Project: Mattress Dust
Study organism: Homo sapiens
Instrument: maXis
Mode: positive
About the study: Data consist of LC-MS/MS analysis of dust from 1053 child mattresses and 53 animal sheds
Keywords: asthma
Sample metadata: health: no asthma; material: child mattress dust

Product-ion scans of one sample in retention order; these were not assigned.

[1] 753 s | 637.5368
minor [up to 20%] at m/z 283.263.
major [over 20%] at m/z 637.537.

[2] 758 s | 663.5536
minor [up to 20%] at m/z 663.468.
major [over 20%] at m/z 663.554.

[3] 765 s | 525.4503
minor [up to 20%] at m/z 523.438, 522.600.
major [over 20%] at m/z 525.450.

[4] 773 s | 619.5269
minor [up to 20%] at m/z 227.205, 617.408.
major [over 20%] at m/z 619.528.

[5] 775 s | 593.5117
minor [up to 20%] at m/z 591.600, 590.594.
major [over 20%] at m/z 593.511.

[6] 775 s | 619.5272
minor [up to 20%] at m/z 227.201.
major [over 20%] at m/z 619.527.

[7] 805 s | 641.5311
major [over 20%] at m/z 641.531.

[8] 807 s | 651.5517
minor [up to 20%] at m/z 283.265.
major [over 20%] at m/z 651.552.

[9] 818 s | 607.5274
minor [up to 20%] at m/z 283.264.
major [over 20%] at m/z 607.529.

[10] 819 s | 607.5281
minor [up to 20%] at m/z 604.510, 605.502.
major [over 20%] at m/z 607.529.

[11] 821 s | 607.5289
minor [up to 20%] at m/z 604.489.
major [over 20%] at m/z 607.529.

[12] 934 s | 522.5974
minor [up to 20%] at m/z 270.316.
major [over 20%] at m/z 522.597.
